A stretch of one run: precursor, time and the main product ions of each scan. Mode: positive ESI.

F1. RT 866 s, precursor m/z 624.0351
#ProductMz	RelativeIntensity
477.9885	4.5
540.0048	12.1
558.0131	4.7
622.0286	100.0

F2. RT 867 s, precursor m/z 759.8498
#ProductMz	RelativeIntensity
272.1661	8.4
390.2745	8.2
416.7482	8.1
438.3176	8.8
459.3129	10.9
498.8178	9.5
499.3246	8.2
532.6747	9.2
545.7158	8.9
547.8762	8.8
701.7968	16.0
706.1375	42.9
706.4659	16.5
706.4761	22.0
706.4963	12.2
706.8157	17.3
707.0762	8.5
707.1506	9.9
717.7787	8.2
718.2147	10.1
729.1174	10.9
736.1151	9.1
737.5074	8.6
739.4880	8.9
740.1453	10.9
740.1787	12.0
750.1662	11.0
756.7216	8.4
757.0074	8.6
757.4990	12.7
758.0092	8.5
759.8464	100.0

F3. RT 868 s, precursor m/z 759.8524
#ProductMz	RelativeIntensity
174.0784	7.3
188.1095	7.4
322.0197	7.4
380.2380	6.7
389.2450	11.1
409.2698	11.2
415.9116	7.1
421.2618	7.8
429.2715	6.6
514.5277	7.7
542.8416	7.1
547.3533	7.2
553.6806	11.8
563.3788	7.0
568.6779	8.5
611.8876	6.8
702.9437	8.2
706.1508	26.2
706.4917	9.4
706.8126	21.4
707.1458	8.6
707.1843	8.4
707.4822	6.7
708.3997	6.7
713.9884	6.9
717.9773	9.1
719.4747	9.2
721.9600	6.9
724.4669	6.7
727.2644	7.0
751.1747	8.2
756.5152	11.2
756.5939	6.9
757.3044	7.0
759.8454	100.0

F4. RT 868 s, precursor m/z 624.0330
#ProductMz	RelativeIntensity
477.9874	5.8
540.0038	14.1
558.0179	4.8
622.0278	100.0

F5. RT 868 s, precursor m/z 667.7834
#ProductMz	RelativeIntensity
135.1228	15.7
157.1196	19.9
179.0073	18.5
220.0143	19.1
284.8201	23.7
298.9283	17.7
409.2616	28.7
429.3019	17.7
438.2906	29.3
439.3013	20.7
450.3150	16.0
467.3014	16.0
545.3597	26.5
551.8137	17.7
583.8936	19.3
620.3992	20.2
648.4086	18.8
648.4694	16.3
651.2598	18.2
664.1111	18.0
664.6237	16.6
665.9654	16.6
667.7842	100.0

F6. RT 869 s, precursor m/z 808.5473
#ProductMz	RelativeIntensity
177.1164	8.4
322.1982	8.4
424.2500	9.7
424.7820	9.5
436.0038	10.0
447.2993	8.3
451.2614	8.2
475.3091	11.4
482.3301	9.9
484.3536	8.6
504.8362	8.9
512.3134	8.6
526.3364	8.6
544.9952	8.8
561.8918	8.7
579.3700	9.7
607.4011	8.3
708.1669	8.2
720.2504	10.8
726.5023	8.8
748.5369	9.7
754.5110	8.7
755.1924	13.9
762.5135	8.9
765.7524	15.2
766.0017	12.1
766.1979	8.2
766.4918	10.6
766.7620	8.8
768.5154	8.2
769.0286	8.8
769.2660	8.4
774.3139	10.1
782.3870	9.8
804.5527	9.4
808.5481	100.0

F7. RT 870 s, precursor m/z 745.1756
#ProductMz	RelativeIntensity
157.0978	16.3
211.0652	7.8
242.9407	10.3
253.1582	8.5
273.1585	8.2
302.7079	16.2
409.2570	8.2
409.7732	8.3
438.2831	12.5
505.3369	8.1
562.0286	7.9
582.3748	8.2
686.8008	9.9
687.1216	11.0
687.4708	13.0
691.4720	9.0
696.7731	8.3
707.2241	7.8
710.8276	8.7
720.3519	9.1
725.1512	8.1
725.5001	19.9
725.8248	22.7
726.1533	8.2
730.4752	7.6
737.5026	16.6
741.5045	9.2
742.4936	11.5
743.4743	18.4
745.1775	100.0

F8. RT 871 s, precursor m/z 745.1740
#ProductMz	RelativeIntensity
117.0926	10.0
186.1222	7.5
233.1736	7.5
331.2076	7.6
380.2295	8.4
397.9233	5.8
410.2563	6.9
412.7599	6.3
438.2937	9.6
505.3297	7.9
554.3760	7.1
563.3681	7.3
574.3884	6.0
611.4005	9.3
621.4089	6.7
665.4197	5.9
669.3220	6.4
686.7966	5.6
687.1351	9.6
720.0637	6.0
725.4874	12.7
725.8389	16.6
726.1589	13.9
728.4941	5.8
733.3042	6.8
737.4918	5.8
737.5098	5.8
741.5153	7.9
741.8255	7.7
742.2900	5.7
742.7359	5.8
743.2503	5.8
743.4760	21.9
745.1754	100.0

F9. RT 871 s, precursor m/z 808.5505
#ProductMz	RelativeIntensity
158.9635	11.6
186.1249	11.3
209.0290	10.8
329.1984	12.0
347.2002	10.9
360.2062	11.6
374.2249	12.3
387.9818	11.6
413.7552	12.1
421.5030	13.3
467.3063	12.1
471.7006	10.9
489.3290	11.1
529.8490	11.6
534.3387	12.5
547.3721	11.6
558.0209	10.9
685.4459	11.8
690.1176	12.0
695.9278	12.0
750.1716	12.1
750.8477	11.1
759.8465	15.3
765.0053	12.6
766.4758	11.3
769.4981	13.1
769.7797	11.3
778.1068	11.3
779.3942	10.9
785.5580	11.1
788.8804	11.1
789.5289	13.0
793.9192	11.3
805.5314	10.9
806.1909	11.6
808.5535	100.0

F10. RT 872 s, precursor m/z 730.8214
#ProductMz	RelativeIntensity
157.1196	22.5
251.7893	20.7
305.0950	17.7
332.9899	21.7
342.2144	17.7
351.2242	32.3
397.2844	18.2
408.2519	24.0
448.2916	20.5
479.7788	17.7
489.7914	18.4
503.3217	21.2
542.3781	23.5
572.3900	17.7
574.5966	18.7
577.8787	17.7
603.4055	30.6
613.3802	22.0
668.7673	18.2
670.0637	17.9
679.4860	18.7
692.7079	19.7
706.1312	30.1
715.9415	24.5
720.4096	19.7
727.1550	27.0
728.5062	18.9
729.0067	26.5
729.2372	43.9
730.8243	100.0

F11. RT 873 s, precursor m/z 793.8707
#ProductMz	RelativeIntensity
157.1047	9.7
313.1956	10.2
322.1938	9.7
365.7003	9.8
369.2292	9.7
389.2491	9.7
400.7750	9.4
409.2723	10.1
424.2593	10.2
441.5319	11.8
453.3145	11.0
547.1115	11.4
548.3458	10.2
583.3986	15.5
591.4055	10.2
624.8988	9.7
685.4517	9.5
688.4406	10.4
697.4829	9.4
712.7980	10.1
740.1645	10.1
750.7473	10.0
751.0279	11.8
754.4947	17.2
757.2748	13.1
759.0941	10.0
761.3933	10.1
762.5470	10.1
763.4980	10.5
770.1760	9.5
774.2203	14.9
776.5201	9.7
782.1649	9.5
790.5274	10.2
791.2327	18.2
793.8701	100.0

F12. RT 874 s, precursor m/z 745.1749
#ProductMz	RelativeIntensity
247.8253	2.7
371.2373	2.9
380.2474	3.4
400.2520	2.6
409.2630	5.1
438.2883	5.6
447.3021	4.6
467.3068	8.2
467.8014	3.0
488.3349	2.8
496.3327	4.5
496.8255	3.1
505.3286	4.1
525.3619	3.6
554.3769	5.5
563.3699	3.0
583.4171	2.8
583.9008	2.9
584.8947	3.7
612.4130	3.8
622.4370	3.1
679.4434	4.3
687.4692	4.5
725.4898	5.3
725.8350	7.0
726.5191	2.7
741.8171	2.9
741.8878	4.5
743.0090	5.2
743.2512	3.5
743.4759	5.6
745.1766	100.0

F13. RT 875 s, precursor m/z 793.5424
#ProductMz	RelativeIntensity
115.0765	10.8
190.9017	9.7
252.1590	10.1
263.1928	10.2
273.1949	10.2
366.2410	11.5
366.7249	9.8
369.2216	10.8
371.2362	9.8
424.2750	10.9
441.2895	12.5
514.5642	10.4
606.4309	9.8
687.1359	10.5
687.2663	10.7
723.4379	10.7
735.4812	9.7
740.5083	14.2
751.2408	10.0
754.7441	28.6
755.2336	12.5
756.4811	11.2
760.0981	11.5
760.8774	9.8
762.7286	11.2
767.4131	10.1
769.8022	13.6
780.3016	9.8
780.5129	10.0
789.6653	10.4
790.5602	16.1
790.8551	9.8
791.0417	13.0
791.5108	17.0
791.7626	11.6
793.5364	100.0

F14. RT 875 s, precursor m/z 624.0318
#ProductMz	RelativeIntensity
477.9870	5.8
540.0059	13.1
622.0287	100.0

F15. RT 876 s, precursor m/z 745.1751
#ProductMz	RelativeIntensity
380.2407	3.0
389.2544	2.1
438.7892	1.8
447.2865	2.7
487.3153	2.4
496.3213	1.8
496.8228	2.3
505.3271	2.9
525.3484	3.9
525.8485	1.6
547.3679	1.8
563.3808	3.1
583.3907	3.6
670.4540	1.6
679.4493	1.9
687.1286	1.8
687.1857	1.8
704.2167	1.6
726.1677	1.7
728.4894	1.6
737.4991	2.4
741.8556	1.9
742.7571	2.1
743.0022	1.8
743.2402	1.8
743.3096	1.6
743.4865	6.0
745.1768	100.0

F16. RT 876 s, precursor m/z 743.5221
#ProductMz	RelativeIntensity
99.0812	37.2
117.0933	46.3
157.1015	59.8
233.1774	48.0
313.2013	37.2
351.2183	46.9
389.2495	49.7
409.2718	48.3
409.7672	40.9
438.2848	57.1
438.7894	44.9
447.2958	61.1
467.3022	49.3
496.3292	100.0
525.3424	48.0
526.3429	39.9
554.3599	52.7
583.3871	35.8
641.4377	40.9
679.4542	44.6
686.7810	35.1
687.1326	40.9
707.9503	40.6
725.4734	35.8
737.5041	42.2
740.1681	44.9
740.5013	94.2
740.8393	72.7
741.7843	29.7

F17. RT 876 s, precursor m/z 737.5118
#ProductMz	RelativeIntensity
157.1040	63.1
175.1348	51.1
186.1217	87.9
215.1436	76.3
273.1828	42.6
351.2257	60.0
351.7252	59.5
380.2363	57.9
389.2497	45.3
406.2602	44.7
408.7551	40.0
409.2682	100.0
409.7744	66.3
437.2710	56.8
438.7888	44.2
447.2886	46.9
467.3000	44.7
467.8048	61.0
496.3309	74.8
496.8271	70.0
497.3201	91.1
505.3647	49.0
525.3411	60.0
526.3445	41.6
563.3745	42.6
611.9055	43.2
612.4106	52.1
670.4432	54.2
680.4596	46.9
682.1266	54.2
682.4663	55.3
682.7963	53.2
696.2113	76.9
734.4772	44.2
735.4942	93.2
735.8414	86.9

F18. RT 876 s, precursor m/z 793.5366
#ProductMz	RelativeIntensity
172.1096	9.8
186.1224	11.2
265.1693	10.2
302.1719	9.6
322.1772	9.8
341.2594	9.1
389.2512	9.1
395.7630	9.4
438.2740	18.2
438.7889	10.0
451.2874	9.1
469.3353	11.6
482.3083	10.0
505.3513	9.8
563.3748	14.7
569.3420	9.6
602.3701	9.1
609.4244	9.0
620.9404	9.6
676.4365	9.0
719.9095	9.6
736.1543	10.0
740.1534	12.7
740.5985	9.4
740.8472	10.4
744.8271	17.4
751.4811	11.5
751.7375	9.2
754.4944	9.5
780.9858	9.2
789.8802	17.4
791.0571	11.9
791.2704	9.9
791.3117	18.6
791.5166	9.1
793.5386	100.0

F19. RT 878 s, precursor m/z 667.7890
#ProductMz	RelativeIntensity
88.1120	10.4
126.1104	10.8
135.0790	10.6
146.0872	10.3
222.9349	9.7
284.8123	12.6
347.1300	10.9
412.8048	9.6
436.9066	9.9
446.7665	10.1
455.3085	9.7
458.6567	12.8
462.1156	11.4
467.3068	9.2
487.3460	11.9
499.3476	11.1
518.3318	9.4
523.6740	10.8
582.3812	9.4
584.3896	10.3
603.7434	10.6
622.0509	9.6
632.9396	10.4
643.7756	10.6
648.6678	10.6
657.4255	10.3
666.0366	9.4
666.2009	11.6
667.7825	100.0

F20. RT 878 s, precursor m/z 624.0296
#ProductMz	RelativeIntensity
477.9879	6.8
540.0045	10.6
558.0149	4.7
622.0290	100.0
624.0355	4.5

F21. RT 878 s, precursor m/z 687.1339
#ProductMz	RelativeIntensity
233.1768	12.6
357.8761	13.5
389.2494	12.8
397.2768	15.2
424.3478	13.5
438.2971	15.4
447.2852	19.8
461.2817	15.6
485.9630	13.7
496.8603	12.8
505.8214	14.5
542.9674	13.5
594.3570	14.9
599.3455	14.1
631.3884	13.9
640.7493	17.5
644.8414	16.6
645.2307	12.6
656.9205	13.9
667.4604	13.3
667.7892	24.2
682.2202	19.6
682.3450	12.6
684.4562	13.0
684.7228	14.3
684.9541	14.9
685.2049	39.2
685.3062	13.0
685.3792	24.6
687.1277	100.0

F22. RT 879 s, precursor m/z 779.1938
#ProductMz	RelativeIntensity
361.2119	13.7
402.2626	17.0
448.2792	11.8
467.3000	15.1
496.3586	10.0
512.8095	10.2
513.3189	10.6
614.7171	10.9
638.9218	11.6
667.4701	10.8
676.1516	10.8
679.4573	12.5
719.8025	10.2
720.8173	10.9
721.1403	12.1
721.9719	10.3
722.6138	11.5
722.8706	11.1
725.4880	16.7
725.8208	49.4
726.1516	35.3
726.4904	22.8
737.7305	10.5
740.2260	10.2
759.3301	10.3
759.8455	13.1
767.2974	10.3
773.3624	10.0
773.7111	10.0
776.3154	16.3
776.5239	13.2
776.8868	12.6
776.9057	10.9
777.0550	12.5
779.1982	100.0

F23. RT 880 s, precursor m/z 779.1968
#ProductMz	RelativeIntensity
137.1128	10.2
186.1169	11.1
208.1467	10.8
313.1972	11.0
322.7060	10.1
389.2440	12.2
432.2721	10.8
436.2785	10.1
453.0180	10.1
478.5592	11.3
489.3293	12.1
496.3506	12.4
512.3184	10.2
513.3279	10.5
518.3442	10.1
561.7507	10.4
563.3717	14.9
576.3851	12.2
641.4304	10.7
655.7322	12.1
695.9596	10.1
704.7499	10.4
721.1478	10.5
721.7098	10.1
725.4944	31.8
725.7521	11.0
725.8262	11.6
726.1522	21.4
736.7145	12.1
736.7578	10.2
747.0969	10.5
775.1399	11.1
776.0166	10.4
776.1324	10.4
777.4633	11.6
779.1990	100.0

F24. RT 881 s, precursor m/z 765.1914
#ProductMz	RelativeIntensity
195.1483	31.5
233.1722	38.4
272.9515	31.9
351.2304	56.0
360.2140	31.0
415.7698	30.6
438.7928	28.4
468.3095	28.4
470.7978	33.6
488.3436	28.4
496.3408	40.9
513.0078	29.3
552.6792	31.9
554.8746	43.1
644.4268	28.9
659.1869	28.4
673.4787	35.3
706.4726	56.5
707.4788	28.4
707.9658	29.7
721.9879	31.5
722.4615	31.9
732.0170	35.8
734.2803	28.4
744.8403	40.9
745.1749	100.0
745.5153	55.2
745.8488	52.2
747.2509	28.9
753.3095	32.3
762.0910	33.2
762.3273	30.6
762.9294	33.6
763.0088	31.0
763.4951	35.8
765.1882	60.3

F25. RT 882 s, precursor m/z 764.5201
#ProductMz	RelativeIntensity
157.1222	15.6
233.0448	11.2
389.2472	12.5
407.2475	11.3
409.7727	16.4
447.2980	11.2
453.0181	13.1
467.3056	18.1
487.8293	12.2
494.0602	11.3
496.3211	14.8
496.8288	21.5
515.3094	11.8
516.3264	11.2
556.3583	12.3
563.3645	13.6
612.4308	11.5
640.0945	11.3
696.9945	11.8
706.1422	11.5
706.4929	22.2
706.8231	15.6
707.4801	11.5
710.1547	15.8
721.7293	15.1
721.9842	18.9
740.1489	11.3
744.8333	30.2
745.1801	33.7
745.5082	19.4
746.9919	11.8
747.9923	20.5
760.5023	12.8
760.8490	20.7
762.5061	22.5
764.5230	100.0

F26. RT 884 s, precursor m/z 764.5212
#ProductMz	RelativeIntensity
99.0820	6.5
157.1003	5.7
200.1257	6.8
210.1124	6.0
265.0915	6.0
380.2539	5.7
438.2841	7.3
479.9579	6.1
487.8337	5.8
493.9845	5.7
552.6888	6.5
554.3658	7.1
597.8700	6.2
634.4475	5.9
680.4600	7.1
693.4420	5.7
701.7050	5.9
706.4929	12.4
720.2192	6.1
722.2379	9.3
725.4896	5.8
743.9709	5.8
744.8295	9.5
745.1830	28.1
745.5181	8.8
747.4803	6.1
759.6852	6.7
761.7836	6.7
764.5223	100.0

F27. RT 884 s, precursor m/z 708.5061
#ProductMz	RelativeIntensity
59.0809	8.9
150.9573	10.2
174.9330	9.2
186.1251	9.8
272.1729	9.2
382.7469	10.5
392.2431	10.2
417.2565	9.2
417.9153	9.3
436.9398	9.9
439.1933	17.3
440.2084	11.5
495.2648	56.6
496.2674	12.3
496.8239	9.1
497.2681	13.0
551.3275	54.4
552.3262	27.1
607.3890	100.0
608.3928	19.8
609.3964	17.5
640.4067	10.3
651.4483	10.6
663.4509	67.8
664.4504	25.7
665.4598	9.8
682.8792	9.1
685.0352	9.5
686.8026	9.3
695.4611	12.3
705.7779	11.9
706.1447	61.7
706.4729	85.8
706.8099	42.7
706.8804	11.6
706.9621	12.3

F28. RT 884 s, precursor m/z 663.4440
#ProductMz	RelativeIntensity
157.1048	13.8
179.1193	17.0
187.1120	15.0
214.9664	15.9
229.8036	15.4
287.8502	17.5
316.1861	14.7
331.7275	14.3
416.2530	15.4
438.2595	18.1
439.2025	36.1
440.1985	16.6
452.8784	16.1
467.3080	15.4
495.2676	70.8
496.2732	44.0
519.3381	14.7
525.3010	13.4
551.3231	80.7
552.3388	21.8
553.3393	16.1
607.3866	48.5
608.3989	27.7
632.4389	14.3
651.7887	13.8
659.6829	15.0
660.0714	13.4
661.4639	27.9
663.4410	100.0

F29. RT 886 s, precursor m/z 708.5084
#ProductMz	RelativeIntensity
99.0840	11.2
151.0869	11.1
371.2434	13.1
379.2351	10.6
383.1379	13.0
436.9313	11.5
439.2004	32.9
440.1997	18.5
445.9464	10.6
465.7461	11.4
469.1023	11.1
495.2600	96.8
496.2697	45.4
513.2917	11.2
551.3251	100.0
552.3254	23.7
566.7618	13.9
607.3925	90.2
608.3917	42.1
609.4034	18.8
628.4361	11.5
636.2030	11.5
650.4326	11.4
663.4528	71.8
664.4586	30.1
665.4665	15.3
677.8658	10.8
696.0602	11.1
701.7890	12.7
703.5986	10.9
705.4703	12.5
706.1425	56.6
706.2443	11.9
706.4878	42.7
706.7201	27.9
706.8177	57.6

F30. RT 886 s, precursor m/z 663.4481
#ProductMz	RelativeIntensity
106.9523	14.0
158.1316	17.8
165.8388	14.9
191.1654	17.4
244.1708	15.1
284.8172	24.2
327.0673	18.7
329.1985	14.2
377.2031	14.7
379.3475	17.4
380.2240	14.0
407.2393	14.2
438.2863	22.1
439.2094	21.0
439.2891	13.3
440.2093	21.4
441.2267	22.8
463.7554	13.5
495.2611	100.0
496.2661	60.5
525.3418	13.3
551.3325	62.3
552.3265	29.8
606.9009	13.3
607.3933	35.7
640.4367	16.9
641.0160	16.5
660.1739	17.4
661.1197	13.8
661.4855	13.8
663.4456	58.0

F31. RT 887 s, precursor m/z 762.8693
#ProductMz	RelativeIntensity
108.0894	46.8
157.1346	46.8
175.1295	62.7
186.1223	83.5
233.1725	71.5
313.1946	58.2
322.2066	86.1
331.2250	57.0
364.7305	48.1
380.2408	100.0
389.2461	57.0
410.2732	74.7
437.7804	48.7
438.2864	68.4
445.2809	53.8
447.2866	52.5
467.3038	82.3
496.3246	85.5
534.3206	53.8
547.6657	48.1
554.3682	50.0
554.8825	47.5
583.3903	65.8
594.6236	55.7
679.4494	69.0
699.4554	71.5
701.6837	59.5
730.4761	50.0
741.6276	50.0
759.4991	96.2
759.8533	84.8
760.1735	82.3
760.5035	73.4
760.8688	62.0

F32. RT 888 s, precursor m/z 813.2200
#ProductMz	RelativeIntensity
83.8841	12.4
189.1018	12.4
219.0060	11.8
351.2132	23.8
409.2661	13.3
425.7797	11.8
453.2849	13.1
460.2989	12.4
500.3215	12.6
511.8545	14.3
519.2699	13.0
547.0325	13.1
551.6738	13.0
554.3565	12.6
597.6946	15.4
649.7526	12.4
663.4706	13.9
665.4252	13.1
728.9833	12.2
737.4980	13.9
745.5132	13.0
747.9333	12.8
758.0089	13.1
759.4916	20.2
760.7511	12.4
764.2361	12.0
764.8109	16.0
781.1022	12.2
782.0592	13.5
783.0502	13.0
783.5070	14.1
783.7019	15.1
808.7078	13.0
810.8655	12.0
811.2969	13.0
813.2271	100.0

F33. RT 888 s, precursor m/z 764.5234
#ProductMz	RelativeIntensity
157.1068	3.7
331.2071	2.4
371.2458	2.6
380.2431	3.5
389.2480	5.4
409.2679	5.2
409.7656	4.0
467.2994	2.5
475.3084	3.2
496.3253	4.5
503.3071	3.3
505.3331	3.5
525.3483	2.7
554.4822	2.2
554.8789	2.3
583.8835	3.2
612.9225	2.3
621.4086	2.2
659.7468	2.1
706.8360	2.4
716.9916	2.2
737.4952	2.5
744.8478	3.2
747.4982	2.1
762.2982	2.2
762.5338	2.2
764.5223	100.0

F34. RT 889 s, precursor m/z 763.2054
#ProductMz	RelativeIntensity
175.1281	37.3
313.1909	38.1
389.2387	40.6
409.2639	100.0
438.2840	70.5
438.7914	55.8
447.3071	56.2
467.3022	44.3
468.3027	33.6
497.3303	40.6
512.6700	34.8
525.3547	48.8
553.8616	47.5
563.3559	53.3
584.3799	34.4
612.4348	36.1
650.9050	34.4
706.4673	45.5
721.9811	48.8
722.4811	32.4
737.4901	44.7
747.4941	59.8
758.3768	34.0
759.5307	52.4
760.5202	55.3
760.8447	35.6
761.5021	43.8

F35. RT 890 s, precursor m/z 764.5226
#ProductMz	RelativeIntensity
157.1018	2.4
175.1306	2.1
380.2411	2.9
389.2546	3.7
409.2632	5.2
438.2933	2.5
447.2902	2.4
467.3072	4.1
467.8009	2.8
496.3246	3.9
496.8286	2.4
503.3189	2.4
505.3336	2.3
525.3399	3.2
554.3658	2.0
583.3952	4.1
641.4263	2.5
679.4458	2.3
706.4634	2.4
707.1454	2.8
710.1281	2.1
729.6874	2.1
737.4669	2.1
738.4955	2.2
744.8362	3.0
745.1888	4.0
758.5351	2.0
762.0104	3.8
764.5239	100.0

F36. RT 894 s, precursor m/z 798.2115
#ProductMz	RelativeIntensity
157.1273	13.4
178.1273	16.6
179.1248	12.4
184.8810	13.0
324.2275	12.0
331.2567	12.0
389.2339	12.2
402.7660	12.4
452.7897	14.5
467.2834	12.6
489.8361	12.0
518.3502	12.0
533.0016	12.8
547.3572	13.0
579.8379	13.9
586.3641	12.2
617.3455	13.7
639.1437	13.2
669.4287	15.1
699.4561	12.4
731.4579	18.5
734.3242	12.6
738.4989	12.2
740.1656	14.3
740.8511	15.3
745.1567	13.4
745.5168	18.1
751.5197	13.4
757.9932	17.2
763.4879	13.2
779.5586	12.6
794.3185	14.1
794.7953	13.5
795.2797	21.9
795.5216	16.6
798.2107	100.0

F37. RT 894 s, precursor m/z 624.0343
#ProductMz	RelativeIntensity
540.0067	16.5
622.0284	100.0

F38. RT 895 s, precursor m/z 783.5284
#ProductMz	RelativeIntensity
176.1302	12.4
197.1134	14.1
202.1155	13.3
215.1575	18.2
301.1902	12.4
351.2289	12.4
388.9079	12.4
399.2230	12.4
432.2641	12.4
439.3019	19.3
467.3160	16.3
493.9807	13.3
525.3398	20.6
552.0385	12.8
628.7509	12.4
640.0646	12.8
706.1300	13.7
725.5076	13.1
725.8192	36.2
738.2770	12.8
738.4937	13.0
748.5762	12.8
750.4941	12.8
753.9110	13.1
764.1892	29.7
764.5078	38.6
764.8552	27.2
765.2484	13.0
780.0053	19.9
780.2150	23.1
780.2631	12.6
780.8970	12.6
783.5322	100.0

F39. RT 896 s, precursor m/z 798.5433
#ProductMz	RelativeIntensity
158.9637	15.7
215.1416	15.5
427.9098	16.5
447.3389	16.2
464.0429	17.7
464.2873	16.2
479.3043	15.0
496.8525	15.5
525.8351	15.0
547.3541	15.5
671.4458	16.0
680.4180	15.0
702.4910	18.2
703.0818	17.9
736.2236	16.2
740.4145	17.2
740.7991	18.9
741.8015	16.5
745.1509	17.2
745.5029	36.8
745.6169	20.8
745.8787	16.5
749.5403	15.3
754.5102	23.7
757.2590	15.3
758.7375	25.2
761.7510	19.1
763.9167	15.5
764.9952	16.9
766.9175	16.0
783.5409	17.4
784.1036	16.2
785.2075	16.0
794.9298	16.9
795.5313	15.3
798.5485	100.0

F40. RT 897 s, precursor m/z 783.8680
#ProductMz	RelativeIntensity
325.2279	6.8
331.1986	7.5
380.2609	7.1
389.2632	7.4
390.2592	7.2
409.7690	7.1
422.7792	7.3
447.2840	8.2
468.7793	7.0
474.3154	7.2
496.3366	9.7
525.8611	7.6
576.8751	6.9
641.9238	6.6
655.1976	6.9
724.7074	6.6
725.2540	6.6
726.1508	11.8
729.8276	6.6
735.7214	6.6
738.5118	6.7
739.0233	7.0
740.0192	6.8
743.2494	8.0
759.8680	6.9
759.9722	6.7
761.6795	7.1
764.5253	12.8
765.1877	7.0
779.2183	14.4
780.5911	7.5
780.7745	6.8
781.0971	7.1
782.0428	7.6
783.8693	100.0

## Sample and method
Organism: Homo sapiens
Instrument: maXis
This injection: method: aqueous extract, maXis; material: gastrointestinal mucosal biopsy or stool
Title: Human dataset
Repository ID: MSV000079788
